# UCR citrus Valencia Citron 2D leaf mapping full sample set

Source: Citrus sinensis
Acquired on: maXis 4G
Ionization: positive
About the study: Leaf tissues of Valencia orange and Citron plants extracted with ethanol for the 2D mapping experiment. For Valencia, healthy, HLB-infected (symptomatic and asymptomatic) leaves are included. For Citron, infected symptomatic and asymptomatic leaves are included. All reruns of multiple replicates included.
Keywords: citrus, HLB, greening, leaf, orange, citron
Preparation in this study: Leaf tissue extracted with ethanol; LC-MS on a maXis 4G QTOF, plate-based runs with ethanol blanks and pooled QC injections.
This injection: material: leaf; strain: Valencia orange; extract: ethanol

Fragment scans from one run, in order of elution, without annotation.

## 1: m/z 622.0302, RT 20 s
1) 148.9630   7
2) 182.9572   7
3) 227.9249   15
4) 230.9289   7
5) 244.9306   7
6) 267.9490   7
7) 272.9441   7
8) 415.9774   11
9) 540.0155   7
10) 622.0215   100

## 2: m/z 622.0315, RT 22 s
1) 178.9517   6
2) 245.9378   11
3) 254.9918   5
4) 267.9354   5
5) 271.9311   6
6) 338.9387   7
7) 351.9645   8
8) 415.9710   8
9) 540.0057   41
10) 622.0294   100

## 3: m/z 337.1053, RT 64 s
1) 111.1191   6
2) 172.9254   6
3) 203.0289   7
4) 233.0434   5
5) 238.9317   5
6) 277.2141   6
7) 289.9483   8
8) 302.1080   7
9) 315.8783   7
10) 337.1043   100

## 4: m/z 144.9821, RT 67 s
1) 84.9590   20
2) 118.0650   10
3) 121.9647   96
4) 122.9684   12
5) 123.9493   10
6) 131.9175   8
7) 131.9613   32
8) 133.9618   24
9) 135.0249   13
10) 144.9846   100

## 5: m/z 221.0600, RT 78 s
1) 105.0363   3
2) 158.0640   3
3) 162.0185   2
4) 165.9890   3
5) 166.9500   3
6) 177.0518   2
7) 185.0839   6
8) 186.0917   23
9) 213.0176   2
10) 221.0608   100

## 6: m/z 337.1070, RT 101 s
1) 145.0237   7
2) 219.9803   6
3) 244.9217   7
4) 250.9493   8
5) 267.9375   10
6) 300.0141   9
7) 311.0789   6
8) 312.0679   7
9) 335.2236   11
10) 337.1075   100

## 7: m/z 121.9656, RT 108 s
1) 113.9663   9
2) 121.9663   100

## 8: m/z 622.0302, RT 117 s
1) 355.0845   7
2) 367.0762   7
3) 393.9676   9
4) 505.1307   7
5) 540.0099   10
6) 559.0128   6
7) 571.1523   6
8) 589.1547   7
9) 607.1740   8
10) 622.0267   100

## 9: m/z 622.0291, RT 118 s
1) 179.0530   9
2) 207.0655   8
3) 243.0032   11
4) 243.9562   10
5) 247.9290   11
6) 251.9241   9
7) 336.0036   13
8) 536.7428   9
9) 558.0281   13
10) 622.0287   100

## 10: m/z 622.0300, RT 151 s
1) 175.0575   8
2) 223.9309   8
3) 229.9163   8
4) 269.9379   15
5) 331.9500   7
6) 331.9900   7
7) 413.9651   9
8) 475.9905   7
9) 531.5918   8
10) 622.0315   100

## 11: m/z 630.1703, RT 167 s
1) 153.0170   50
2) 303.0872   100
3) 331.0656   17
4) 331.1039   17
5) 341.0312   26
6) 359.0444   23
7) 449.1461   18
8) 465.1412   21
9) 476.1192   82
10) 630.1724   55

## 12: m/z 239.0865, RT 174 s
1) 105.0344   23
2) 152.0673   15
3) 182.0402   20
4) 190.0540   19
5) 215.0617   35
6) 215.9207   15
7) 216.9623   20
8) 221.0170   17
9) 224.0230   18
10) 239.0904   100

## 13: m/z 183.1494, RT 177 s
1) 84.9621   7
2) 97.9675   10
3) 102.9293   7
4) 105.0332   10
5) 140.9476   10
6) 141.9613   38
7) 155.9740   11
8) 156.1396   100
9) 156.9855   9
10) 183.1525   79

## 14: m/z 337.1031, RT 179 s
1) 105.0336   61
2) 241.9846   67
3) 253.8933   76
4) 275.1420   97
5) 279.0920   100
6) 301.0620   73
7) 308.9082   85
8) 313.0056   64
9) 335.1054   88
10) 335.1978   76

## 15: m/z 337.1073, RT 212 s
1) 149.0609   15
2) 150.9317   8
3) 203.0304   9
4) 240.9369   8
5) 243.0525   9
6) 291.2143   12
7) 292.9464   9
8) 312.9367   8
9) 335.1460   9
10) 337.1072   100

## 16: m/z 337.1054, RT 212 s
1) 85.0312   5
2) 86.0598   5
3) 180.0083   5
4) 207.0484   4
5) 269.0103   6
6) 288.8588   4
7) 305.9802   5
8) 327.9008   4
9) 335.2250   5
10) 337.1034   100

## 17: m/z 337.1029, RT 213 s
1) 177.0482   8
2) 180.0366   7
3) 221.0477   8
4) 232.9859   7
5) 277.9367   7
6) 283.1141   8
7) 295.1936   8
8) 312.9091   6
9) 314.7209   6
10) 337.1064   100

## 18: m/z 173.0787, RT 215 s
1) 105.0125   12
2) 129.0887   12
3) 131.0486   11
4) 133.0258   12
5) 139.0158   13
6) 150.0139   16
7) 154.9822   11
8) 157.0861   13
9) 161.0176   16
10) 173.0801   100

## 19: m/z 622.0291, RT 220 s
1) 202.9773   7
2) 287.9501   7
3) 289.9409   12
4) 332.9340   10
5) 364.4006   10
6) 373.9650   8
7) 394.9568   7
8) 478.0052   9
9) 540.0157   18
10) 622.0270   100

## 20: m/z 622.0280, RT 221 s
1) 117.0310   9
2) 160.9816   7
3) 208.9357   7
4) 250.9224   8
5) 309.9579   12
6) 351.9689   17
7) 361.3630   10
8) 506.0245   10
9) 559.5928   10
10) 622.0268   100

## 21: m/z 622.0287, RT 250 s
1) 184.9509   11
2) 269.9313   14
3) 289.9718   10
4) 291.9421   10
5) 388.4595   11
6) 395.3872   11
7) 477.9900   14
8) 509.8407   14
9) 540.0114   17
10) 622.0280   100

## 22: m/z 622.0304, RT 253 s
1) 170.9672   8
2) 208.9690   8
3) 227.9276   12
4) 456.8874   10
5) 462.9401   10
6) 475.9866   12
7) 476.9941   9
8) 477.9978   10
9) 558.0167   12
10) 622.0290   100

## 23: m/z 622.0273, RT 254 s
1) 130.0685   6
2) 267.9359   6
3) 287.9531   9
4) 290.9188   8
5) 331.9464   8
6) 413.9645   7
7) 435.2439   7
8) 477.9960   7
9) 540.0084   11
10) 622.0283   100

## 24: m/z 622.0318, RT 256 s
1) 204.9768   9
2) 246.9183   14
3) 267.0818   10
4) 268.9395   12
5) 281.2917   8
6) 290.9323   9
7) 317.0601   9
8) 455.9471   8
9) 479.7428   7
10) 622.0356   100

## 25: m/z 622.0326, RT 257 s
1) 214.9365   9
2) 245.9411   10
3) 247.9301   15
4) 249.9380   10
5) 257.8672   15
6) 358.9662   8
7) 415.9582   9
8) 490.4072   9
9) 540.0278   10
10) 622.0271   100

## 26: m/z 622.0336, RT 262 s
1) 186.0218   5
2) 195.9103   5
3) 245.9520   4
4) 329.9592   5
5) 390.3270   6
6) 451.9491   5
7) 503.9219   4
8) 540.0052   14
9) 586.2971   5
10) 622.0317   100

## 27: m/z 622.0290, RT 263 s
1) 161.0197   6
2) 169.9642   6
3) 212.9191   12
4) 269.9404   6
5) 289.9700   6
6) 291.9339   11
7) 418.8683   6
8) 500.1027   8
9) 540.0038   17
10) 622.0298   100

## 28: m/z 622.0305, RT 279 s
1) 125.9834   3
2) 209.0539   3
3) 318.8477   4
4) 334.8616   6
5) 339.9325   4
6) 540.0028   11
7) 554.0065   4
8) 598.6655   5
9) 599.0569   4
10) 622.0341   100

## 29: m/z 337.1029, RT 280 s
1) 171.0868   8
2) 204.9622   10
3) 218.8745   12
4) 226.0459   7
5) 242.8488   10
6) 244.9592   8
7) 247.1633   10
8) 295.0493   9
9) 333.8743   11
10) 337.1075   100

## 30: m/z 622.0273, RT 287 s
1) 149.0553   13
2) 212.0578   20
3) 226.9253   16
4) 228.9316   14
5) 229.9072   12
6) 276.9243   14
7) 306.1879   13
8) 497.9447   16
9) 539.9744   14
10) 622.0260   100

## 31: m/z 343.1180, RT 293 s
1) 257.9171   4
2) 261.8324   4
3) 261.9973   3
4) 281.9364   3
5) 285.0808   4
6) 301.8081   3
7) 313.0686   20
8) 332.0341   4
9) 337.1125   9
10) 343.1202   100

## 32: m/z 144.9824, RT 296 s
1) 121.9669   100
2) 123.9684   10
3) 131.9627   81
4) 132.9607   10
5) 144.9845   76

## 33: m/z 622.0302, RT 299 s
1) 178.0173   10
2) 195.0452   10
3) 206.9813   11
4) 309.9462   11
5) 329.9448   10
6) 339.3965   14
7) 358.2578   12
8) 434.9662   10
9) 540.0184   12
10) 622.0275   100

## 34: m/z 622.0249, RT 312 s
1) 232.9253   9
2) 250.9407   9
3) 290.9316   9
4) 338.8523   11
5) 373.9660   11
6) 399.8798   10
7) 410.3828   9
8) 476.0111   9
9) 477.9923   13
10) 622.0331   100

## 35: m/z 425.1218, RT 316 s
1) 160.9673   13
2) 206.8996   8
3) 214.9687   10
4) 229.0319   12
5) 305.7860   10
6) 372.8200   8
7) 380.0461   8
8) 395.0733   44
9) 396.0731   16
10) 425.1281   100

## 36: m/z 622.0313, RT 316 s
1) 217.1008   10
2) 353.8066   12
3) 412.0066   10
4) 508.7037   11
5) 543.4386   12
6) 558.0228   14
7) 560.9794   11
8) 564.9523   10
9) 579.9429   11
10) 622.0329   100

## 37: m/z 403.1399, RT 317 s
1) 183.0339   9
2) 211.0192   14
3) 258.0559   9
4) 344.0879   7
5) 345.1119   9
6) 358.0659   9
7) 373.0964   93
8) 374.0916   11
9) 388.1201   22
10) 403.1424   100

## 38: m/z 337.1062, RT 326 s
1) 181.9994   6
2) 185.0147   8
3) 205.0087   12
4) 255.0479   7
5) 260.8926   8
6) 271.9942   6
7) 284.0016   7
8) 290.9179   6
9) 309.9299   7
10) 337.1059   100

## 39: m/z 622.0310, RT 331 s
1) 168.9734   13
2) 177.0511   11
3) 331.9562   11
4) 386.7338   11
5) 392.3945   15
6) 409.7544   12
7) 415.9643   17
8) 416.4966   13
9) 507.3267   12
10) 622.0311   100

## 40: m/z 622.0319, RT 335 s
1) 190.9784   13
2) 245.9301   9
3) 280.9200   9
4) 351.9673   11
5) 373.9659   9
6) 384.3905   10
7) 390.9012   11
8) 571.5950   9
9) 605.4219   14
10) 622.0312   100

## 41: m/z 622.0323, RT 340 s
1) 207.9523   13
2) 265.9460   15
3) 269.9385   17
4) 331.9618   13
5) 518.3978   13
6) 530.4809   18
7) 540.0142   15
8) 557.7695   16
9) 563.5126   16
10) 622.0357   100

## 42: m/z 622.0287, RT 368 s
1) 227.9389   11
2) 248.9333   8
3) 287.9476   12
4) 331.9510   8
5) 349.8225   8
6) 403.0175   8
7) 414.4003   14
8) 464.0070   10
9) 496.4402   8
10) 622.0291   100

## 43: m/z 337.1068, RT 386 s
1) 95.0866   8
2) 159.0075   9
3) 183.0105   8
4) 197.9931   10
5) 207.0943   10
6) 224.9075   11
7) 243.9938   12
8) 267.0157   11
9) 278.1367   8
10) 337.1097   100

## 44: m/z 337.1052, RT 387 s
1) 170.9706   8
2) 184.1251   10
3) 184.9786   9
4) 284.2071   9
5) 288.0367   9
6) 295.1795   14
7) 306.2874   8
8) 318.3225   9
9) 335.2606   16
10) 337.1087   100

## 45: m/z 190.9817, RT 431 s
1) 94.0769   9
2) 105.9621   42
3) 131.9938   9
4) 146.9779   9
5) 149.9536   100
6) 150.0598   11
7) 151.9549   9
8) 153.9488   10
9) 167.9641   43
10) 188.9670   10

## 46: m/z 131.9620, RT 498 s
1) 107.9418   5
2) 109.9352   11
3) 117.9392   10
4) 119.9375   11
5) 121.9657   100
6) 131.9636   42

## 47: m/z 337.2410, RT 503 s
1) 92.0531   13
2) 95.0914   15
3) 119.0509   11
4) 186.9180   13
5) 199.9389   11
6) 291.1943   100
7) 292.2135   11
8) 294.2849   11
9) 295.0041   11
10) 319.2290   17

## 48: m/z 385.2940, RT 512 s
1) 155.0868   12
2) 255.1060   9
3) 264.8421   7
4) 270.9760   9
5) 273.1332   9
6) 297.8687   14
7) 316.9517   9
8) 326.8595   9
9) 383.3316   9
10) 385.2945   100

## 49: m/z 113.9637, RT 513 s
1) 82.9943   37
2) 89.9509   25
3) 91.0020   60
4) 91.9991   38
5) 94.0049   38
6) 98.9880   22
7) 102.9572   11
8) 103.0120   24
9) 113.9631   100

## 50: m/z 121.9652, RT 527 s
1) 97.9839   6
2) 111.9302   3
3) 112.0071   3
4) 121.9646   100

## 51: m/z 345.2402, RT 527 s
1) 93.0702   11
2) 125.0224   9
3) 233.8666   8
4) 246.9315   11
5) 301.8608   10
6) 303.2858   15
7) 316.9359   8
8) 334.0480   8
9) 343.3390   9
10) 345.2430   100

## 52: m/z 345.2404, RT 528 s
1) 171.9649   7
2) 198.9006   10
3) 205.9523   9
4) 218.8678   8
5) 282.8537   8
6) 301.0688   8
7) 320.8600   8
8) 345.2400   100

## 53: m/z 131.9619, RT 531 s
1) 102.8933   6
2) 121.9659   100
3) 122.9705   5
4) 123.9649   4
5) 131.9611   53

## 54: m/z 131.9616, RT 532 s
1) 107.9412   4
2) 117.9404   4
3) 121.9669   100
4) 123.9706   9
5) 131.9611   26

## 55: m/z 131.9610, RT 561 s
1) 103.9475   6
2) 105.9445   4
3) 119.9397   8
4) 121.9648   100
5) 121.9893   6
6) 122.9718   6
7) 123.9613   18
8) 131.9610   75

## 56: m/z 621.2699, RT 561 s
1) 417.2032   6
2) 431.1914   10
3) 432.1879   8
4) 446.2133   9
5) 461.2023   6
6) 506.2299   6
7) 521.2545   7
8) 547.2368   15
9) 594.2720   7
10) 621.2699   100

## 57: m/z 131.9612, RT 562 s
1) 105.9426   4
2) 107.9433   6
3) 121.9651   100
4) 123.8411   4
5) 123.9712   12
6) 131.9608   100

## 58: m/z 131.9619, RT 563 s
1) 90.9028   2
2) 103.9535   2
3) 109.9384   4
4) 114.0582   5
5) 117.9351   3
6) 121.9659   100
7) 123.9615   5
8) 123.9806   3
9) 125.9527   3
10) 131.9612   42

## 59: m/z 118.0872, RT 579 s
1) 76.9328   7
2) 108.9421   9
3) 118.0882   100

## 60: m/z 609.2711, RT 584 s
1) 418.1826   8
2) 476.2195   11
3) 478.2378   11
4) 521.2543   10
5) 531.2339   14
6) 532.2505   12
7) 550.2534   13
8) 559.2333   14
9) 591.2624   11
10) 609.2755   100

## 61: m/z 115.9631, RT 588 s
1) 82.9936   31
2) 83.9964   13
3) 88.9922   22
4) 92.0001   100
5) 92.9996   18
6) 95.0027   14
7) 101.0030   18
8) 104.0099   36
9) 105.0072   10
10) 115.9659   21

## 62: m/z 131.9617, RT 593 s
1) 85.0371   6
2) 103.9551   10
3) 109.9388   14
4) 121.9670   84
5) 122.9730   9
6) 123.9629   10
7) 129.9385   3
8) 131.9597   100

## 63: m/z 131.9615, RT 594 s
1) 86.0948   4
2) 97.0128   7
3) 103.9517   2
4) 114.0933   5
5) 121.9654   100
6) 121.9950   3
7) 122.9616   3
8) 123.9591   5
9) 131.9601   28

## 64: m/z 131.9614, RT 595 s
1) 103.9477   2
2) 107.9366   2
3) 107.9513   1
4) 117.9387   2
5) 121.9660   100
6) 122.9692   2
7) 123.9535   3
8) 123.9674   3
9) 131.9610   43

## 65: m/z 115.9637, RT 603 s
1) 82.9951   44
2) 91.9997   100
3) 92.9991   43
4) 94.9953   18
5) 96.0035   20
6) 101.0031   16
7) 104.0113   30
8) 105.0043   18
9) 109.9364   11

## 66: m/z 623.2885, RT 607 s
1) 457.1803   5
2) 461.1966   9
3) 477.2628   6
4) 486.1934   6
5) 489.2303   8
6) 515.2565   7
7) 550.2581   7
8) 559.2267   5
9) 605.2721   10
10) 623.2907   100

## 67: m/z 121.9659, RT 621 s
1) 80.9318   4
2) 92.9332   5
3) 103.9452   6
4) 105.9516   4
5) 118.9255   6
6) 121.9669   100

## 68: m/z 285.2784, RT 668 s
1) 83.0876   12
2) 103.0771   7
3) 117.0937   10
4) 153.1330   9
5) 177.1134   8
6) 191.1903   8
7) 207.0190   9
8) 258.8655   7
9) 265.2560   7
10) 285.2808   100

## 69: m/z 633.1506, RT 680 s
1) 209.0321   12
2) 223.0580   7
3) 285.9096   7
4) 343.0163   10
5) 371.1116   8
6) 373.1161   9
7) 447.1178   20
8) 591.9749   7
9) 595.3874   12
10) 633.1470   100

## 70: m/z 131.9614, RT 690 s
1) 103.9640   3
2) 121.9668   100
3) 123.9658   3
4) 131.9631   31

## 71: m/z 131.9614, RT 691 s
1) 107.9453   2
2) 121.9370   2
3) 121.9650   100
4) 122.9701   4
5) 123.9661   11
6) 131.9610   51

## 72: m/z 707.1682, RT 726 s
1) 223.0662   8
2) 295.1523   4
3) 311.2354   6
4) 355.0739   5
5) 356.0670   9
6) 357.0689   4
7) 373.1115   6
8) 448.1241   5
9) 658.4733   5
10) 707.1658   100

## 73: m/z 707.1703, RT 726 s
1) 223.0599   3
2) 281.0464   5
3) 371.0970   4
4) 372.0938   6
5) 373.1025   3
6) 423.8541   4
7) 539.3240   3
8) 593.9863   3
9) 684.2919   3
10) 707.1680   100

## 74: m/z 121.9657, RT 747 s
1) 80.9476   2
2) 82.9402   1
3) 100.9395   3
4) 103.9566   1
5) 121.9655   100

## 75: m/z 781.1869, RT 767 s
1) 225.0388   5
2) 226.0467   4
3) 268.9985   4
4) 285.0073   5
5) 355.0708   4
6) 372.0981   6
7) 373.0999   6
8) 447.1183   4
9) 779.4825   10
10) 781.1852   100

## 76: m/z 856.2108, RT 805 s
1) 282.0531   10
2) 300.0629   8
3) 356.0747   9
4) 357.0662   9
5) 359.0354   8
6) 372.1027   20
7) 373.1023   14
8) 447.1164   8
9) 448.1107   7
10) 856.2104   100

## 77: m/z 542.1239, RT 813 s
1) 149.0434   14
2) 153.0513   12
3) 207.1023   9
4) 225.0579   10
5) 325.1207   9
6) 329.9648   11
7) 366.0830   9
8) 419.0445   8
9) 526.1062   8
10) 542.1262   100

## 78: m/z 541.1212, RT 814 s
1) 167.0602   6
2) 267.0241   6
3) 285.0206   7
4) 299.0607   13
5) 301.0602   6
6) 328.9033   5
7) 408.9081   5
8) 505.1009   11
9) 522.1534   9
10) 541.1192   100

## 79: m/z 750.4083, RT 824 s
1) 219.0943   4
2) 387.2072   4
3) 693.3594   6
4) 694.3558   4
5) 695.3553   5
6) 709.3818   100
7) 710.3838   41
8) 711.3793   56
9) 712.3828   13
10) 713.3853   3

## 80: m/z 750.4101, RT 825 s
1) 331.1441   3
2) 487.1790   3
3) 693.3515   11
4) 694.3538   6
5) 695.3469   4
6) 709.3820   100
7) 710.3867   43
8) 711.3785   41
9) 712.3817   13
10) 713.3877   4

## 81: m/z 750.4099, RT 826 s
1) 331.1435   4
2) 471.1494   3
3) 693.3490   7
4) 694.3530   3
5) 695.3502   4
6) 709.3810   100
7) 710.3856   31
8) 711.3812   38
9) 712.3801   12
10) 713.3891   3

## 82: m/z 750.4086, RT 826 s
1) 331.1471   2
2) 471.1476   2
3) 653.3165   2
4) 693.3486   10
5) 694.3524   4
6) 695.3472   3
7) 709.3823   100
8) 710.3846   44
9) 711.3817   46
10) 712.3818   12

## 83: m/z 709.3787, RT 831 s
1) 311.0222   6
2) 333.0688   10
3) 487.1863   7
4) 517.2853   5
5) 579.0269   6
6) 693.3549   17
7) 694.3505   11
8) 695.3649   7
9) 707.1711   6
10) 709.3822   100

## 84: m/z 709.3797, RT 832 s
1) 237.1063   7
2) 299.0403   9
3) 313.0423   9
4) 331.1393   10
5) 332.0583   8
6) 488.1728   12
7) 653.3219   9
8) 693.3402   9
9) 694.3475   17
10) 709.3814   100

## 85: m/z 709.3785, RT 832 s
1) 219.0980   10
2) 331.1449   15
3) 385.1668   6
4) 409.2310   8
5) 471.1763   6
6) 489.1790   7
7) 523.2142   7
8) 678.3111   6
9) 693.3532   13
10) 709.3849   100

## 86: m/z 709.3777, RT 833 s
1) 169.0886   3
2) 331.1468   3
3) 387.2040   3
4) 433.1259   3
5) 490.1779   3
6) 526.2120   3
7) 655.3146   3
8) 693.3476   9
9) 695.3428   5
10) 709.3832   100

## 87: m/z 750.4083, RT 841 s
1) 315.0574   4
2) 693.3489   13
3) 695.3195   6
4) 695.3470   7
5) 696.3415   5
6) 709.3795   100
7) 710.3807   37
8) 711.3775   60
9) 712.3847   16
10) 713.3715   4

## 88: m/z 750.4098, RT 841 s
1) 219.0881   8
2) 317.0529   5
3) 471.1446   5
4) 473.1559   5
5) 693.3456   22
6) 695.3397   17
7) 709.3802   100
8) 710.3823   40
9) 711.3802   53
10) 712.3767   16

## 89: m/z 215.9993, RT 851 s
1) 87.9748   37
2) 124.0942   12
3) 125.0562   12
4) 135.9277   11
5) 137.0656   19
6) 137.1086   12
7) 173.9889   100
8) 175.0948   13
9) 198.0574   13
10) 215.9959   13

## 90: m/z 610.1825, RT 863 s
1) 239.0934   32
2) 281.0504   16
3) 285.0120   19
4) 299.0602   24
5) 355.0673   100
6) 356.0705   34
7) 357.0695   19
8) 415.0303   19
9) 577.1244   16
10) 610.1805   80

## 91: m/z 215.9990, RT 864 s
1) 80.9490   29
2) 87.9759   75
3) 133.0413   8
4) 173.9870   100
5) 176.9417   8
6) 177.1340   9
7) 198.1020   7
8) 200.9824   9
9) 202.9831   12
10) 212.2050   12

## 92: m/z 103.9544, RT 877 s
1) 104.1098   100

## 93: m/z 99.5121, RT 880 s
1) 78.0022   9
2) 79.0012   23
3) 87.0079   6
4) 88.0035   100
5) 89.0004   51
6) 89.9501   4
7) 90.0016   6
8) 93.0372   8
9) 97.0101   100
10) 98.0058   29

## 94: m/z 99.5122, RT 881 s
1) 78.0038   9
2) 79.0003   12
3) 84.9962   7
4) 87.0028   14
5) 88.0043   66
6) 88.9994   30
7) 91.9885   12
8) 93.0025   9
9) 97.0086   100
10) 98.0083   15

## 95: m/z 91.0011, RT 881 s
1) 74.9346   4
2) 77.0117   5
3) 78.9996   42
4) 79.9979   8
5) 83.9983   8
6) 84.9950   11
7) 87.0029   8
8) 88.0038   100
9) 88.0448   3
10) 89.0018   45

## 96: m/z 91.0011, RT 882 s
1) 78.9989   58
2) 79.9979   21
3) 83.9985   6
4) 87.0036   7
5) 88.0045   100
6) 89.0005   48

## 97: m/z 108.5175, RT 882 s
1) 77.0024   11
2) 77.0186   14
3) 77.9985   19
4) 86.0048   10
5) 87.0032   100
6) 96.0112   16
7) 97.0297   12
8) 98.0153   11
9) 98.9517   19
10) 99.0143   11

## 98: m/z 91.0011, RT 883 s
1) 77.9997   9
2) 79.0001   16
3) 79.0156   28
4) 79.9956   27
5) 87.0051   25
6) 88.0041   100
7) 88.0253   5
8) 88.1200   4
9) 88.9991   33

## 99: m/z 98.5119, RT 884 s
1) 77.9982   19
2) 79.9056   3
3) 87.0043   100
4) 88.0007   18
5) 88.0256   11
6) 90.9465   6
7) 93.9991   5
8) 96.0086   26
9) 96.0325   9
10) 97.0115   6

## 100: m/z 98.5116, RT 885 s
1) 78.0004   25
2) 78.9989   14
3) 87.0033   100
4) 88.0027   25
5) 88.0236   17
6) 88.9444   7
7) 96.0071   59

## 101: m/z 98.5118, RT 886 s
1) 77.0020   9
2) 77.9991   63
3) 82.9947   22
4) 86.0082   13
5) 87.0035   100
6) 88.0050   24
7) 89.0011   10
8) 90.9468   9
9) 96.0107   61
10) 97.0088   26

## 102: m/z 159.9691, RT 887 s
1) 84.9591   21
2) 99.9467   22
3) 116.9866   30
4) 128.9515   100
5) 133.9599   16
6) 135.9456   16
7) 135.9809   16
8) 136.9502   16
9) 140.9697   14
10) 157.9656   17

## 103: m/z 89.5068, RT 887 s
1) 77.9983   28
2) 82.9950   4
3) 83.9925   1
4) 86.0066   5
5) 86.9749   1
6) 87.0040   100
7) 87.0443   1

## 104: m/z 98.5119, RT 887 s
1) 77.9981   28
2) 86.0032   10
3) 87.0040   100
4) 88.0240   8
5) 89.9618   9
6) 90.0063   9
7) 90.9577   5
8) 90.9850   8
9) 96.0087   50
10) 96.0762   4

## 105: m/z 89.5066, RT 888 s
1) 77.0021   3
2) 77.9993   12
3) 78.9987   1
4) 82.9981   5
5) 86.0057   8
6) 87.0039   100
7) 88.0029   2

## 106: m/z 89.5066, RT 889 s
1) 77.0024   2
2) 77.9987   32
3) 78.9975   1
4) 82.9964   5
5) 85.0224   1
6) 86.0076   16
7) 87.0040   100
8) 88.0043   5

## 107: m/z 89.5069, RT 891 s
1) 77.0006   5
2) 77.8870   1
3) 77.9989   31
4) 78.0812   1
5) 82.9951   2
6) 86.0083   18
7) 86.9588   2
8) 87.0038   100
9) 88.0066   2

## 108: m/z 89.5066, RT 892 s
1) 77.9984   37
2) 78.0292   2
3) 78.0675   2
4) 79.0158   1
5) 81.9373   1
6) 82.9959   9
7) 86.0051   7
8) 87.0033   100
9) 87.0290   2
10) 88.0033   1

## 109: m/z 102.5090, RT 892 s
1) 79.0174   48
2) 88.0232   100
3) 88.0838   9
4) 97.0139   16

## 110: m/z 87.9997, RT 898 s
1) 77.9989   100
2) 78.9997   10
3) 82.9989   33
4) 83.9960   6

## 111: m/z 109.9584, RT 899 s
1) 77.9483   3
2) 77.9988   54
3) 82.9982   4
4) 87.0046   100
5) 88.9552   3
6) 90.9471   8
7) 96.0107   14
8) 97.0097   8
9) 99.9476   23
10) 106.0146   3

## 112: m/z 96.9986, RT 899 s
1) 78.0046   12
2) 87.0034   100
3) 89.9612   4
4) 89.9889   8
5) 90.9384   9

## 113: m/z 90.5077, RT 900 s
1) 77.9995   34
2) 81.9391   11
3) 81.9963   10
4) 87.0041   100
5) 88.9314   4
